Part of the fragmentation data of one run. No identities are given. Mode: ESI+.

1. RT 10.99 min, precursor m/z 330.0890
274.039 (100) | 274.052 (55) | 166.987 (53) | 274.028 (49) | 123.081 (45) | 181.173 (36) | 286.329 (32) | 263.145 (31) | 289.270 (31) | 183.043 (31) | 241.095 (27) | 297.187 (27) | 159.084 (24) | 259.240 (22) | 190.974 (20) | 161.064 (19) | 212.125 (19) | 233.135 (18) | 249.115 (18) | 275.039 (18) | 275.048 (18) | 107.078 (16)

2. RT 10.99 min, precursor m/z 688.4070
463.270 (100) | 359.207 (41) | 567.331 (27) | 464.276 (26) | 177.112 (14) | 133.086 (13) | 105.069 (10) | 89.066 (10) | 269.152 (7) | 373.219 (6) | 221.141 (5) | 568.330 (5) | 251.140 (4) | 360.220 (4) | 682.440 (3) | 121.073 (3) | 477.277 (3) | 568.368 (3) | 373.203 (3) | 165.093 (3) | 90.064 (3) | 516.288 (3)

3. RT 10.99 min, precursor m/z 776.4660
655.383 (100) | 656.411 (56) | 133.094 (52) | 225.135 (50) | 385.193 (45) | 133.087 (35) | 105.072 (30) | 221.139 (28) | 177.116 (27) | 329.188 (26) | 760.459 (25) | 759.477 (24) | 551.299 (24) | 477.287 (24) | 551.337 (22) | 152.172 (21) | 363.311 (21) | 417.250 (20) | 655.424 (19) | 656.369 (19) | 251.142 (19) | 175.139 (16)

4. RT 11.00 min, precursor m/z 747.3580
747.368 (100) | 385.174 (21) | 707.348 (9) | 385.192 (8) | 386.180 (4) | 161.102 (4) | 275.174 (3) | 724.404 (3) | 717.987 (3) | 354.868 (3) | 95.092 (2) | 650.402 (2) | 175.127 (2) | 390.047 (2) | 548.341 (2) | 619.084 (2) | 269.880 (2) | 467.984 (2) | 709.358 (2) | 205.053 (1) | 383.184 (1) | 708.829 (1)

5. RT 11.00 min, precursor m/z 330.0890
274.038 (100) | 289.161 (86) | 173.135 (39) | 259.028 (37) | 123.083 (33) | 166.993 (31) | 195.078 (28) | 175.115 (27) | 241.054 (27) | 187.120 (25) | 237.160 (22) | 200.158 (20) | 289.266 (20) | 314.243 (19) | 121.064 (18) | 231.092 (17) | 233.203 (17) | 274.023 (17) | 306.059 (17) | 312.194 (17) | 162.094 (16) | 275.033 (16)

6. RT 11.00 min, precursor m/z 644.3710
419.248 (100) | 315.193 (96) | 105.071 (78) | 315.173 (69) | 227.141 (66) | 316.189 (44) | 225.130 (42) | 105.078 (37) | 621.710 (34) | 327.170 (33) | 385.176 (32) | 458.203 (32) | 319.283 (31) | 483.182 (25) | 221.142 (23) | 192.139 (22) | 207.097 (22) | 333.157 (22) | 105.066 (22) | 177.109 (21) | 270.170 (21) | 568.358 (21)

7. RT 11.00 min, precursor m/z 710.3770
646.301 (100) | 597.043 (71) | 617.165 (66) | 656.634 (64) | 673.958 (64) | 273.146 (54) | 180.053 (52) | 107.088 (50) | 429.292 (48) | 670.069 (45) | 199.118 (41) | 378.901 (41) | 144.072 (39) | 431.223 (39) | 608.113 (38) | 629.072 (38) | 423.468 (36) | 477.276 (36) | 207.110 (34) | 347.115 (34) | 451.201 (34) | 582.317 (34)

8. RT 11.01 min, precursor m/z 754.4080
754.418 (100) | 385.189 (4) | 127.079 (3) | 696.045 (3) | 720.485 (3) | 596.405 (2) | 401.162 (2) | 402.144 (2) | 551.305 (2) | 681.701 (2) | 543.221 (1) | 721.399 (1) | 505.763 (1) | 165.092 (1) | 443.119 (1) | 715.377 (1) | 682.088 (1) | 135.044 (1) | 462.143 (1) | 645.200 (1) | 678.253 (1) | 305.245 (1)

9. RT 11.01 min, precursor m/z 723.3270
450.174 (100) | 184.077 (87) | 207.106 (74) | 606.245 (62) | 419.318 (59) | 420.103 (56) | 601.223 (54) | 609.307 (49) | 659.281 (49) | 445.132 (44) | 535.255 (44) | 551.112 (44) | 554.955 (44) | 381.244 (41) | 554.290 (41) | 709.011 (39) | 712.677 (39) | 379.212 (38) | 243.095 (36) | 378.117 (36) | 640.212 (36) | 679.419 (36)

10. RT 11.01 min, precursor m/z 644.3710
315.184 (100) | 385.190 (44) | 386.175 (44) | 379.257 (35) | 419.238 (35) | 459.293 (27) | 401.176 (25) | 297.032 (23) | 622.337 (21) | 626.417 (21) | 238.144 (19) | 627.292 (19) | 546.219 (18) | 596.338 (18) | 608.311 (18) | 220.141 (18) | 318.280 (18) | 402.158 (18) | 133.085 (17) | 105.069 (16) | 524.328 (16) | 111.043 (15)

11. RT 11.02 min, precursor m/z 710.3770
92.064 (100) | 433.298 (83) | 414.174 (77) | 520.883 (75) | 654.028 (65) | 156.964 (62) | 666.839 (53) | 305.715 (50) | 332.188 (50) | 693.396 (50) | 649.684 (48) | 653.286 (48) | 177.117 (47) | 569.069 (45) | 279.173 (43) | 89.056 (42) | 337.176 (42) | 387.892 (42) | 686.527 (42) | 297.065 (40) | 533.319 (40) | 199.796 (38)

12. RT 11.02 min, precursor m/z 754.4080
754.413 (100) | 632.681 (3) | 574.180 (3) | 379.164 (3) | 539.017 (2) | 501.100 (2) | 453.111 (2) | 131.048 (2) | 399.996 (2) | 619.389 (2) | 708.322 (2) | 726.401 (2) | 185.154 (2) | 562.710 (1) | 605.488 (1) | 727.374 (1) | 253.081 (1) | 509.541 (1) | 530.271 (1) | 156.041 (1) | 234.148 (1) | 320.234 (1)

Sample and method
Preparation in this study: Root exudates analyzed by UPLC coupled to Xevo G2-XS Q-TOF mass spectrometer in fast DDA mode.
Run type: pooled QC
Dataset: CoverCrop RootExudates LCMS/MS DDA
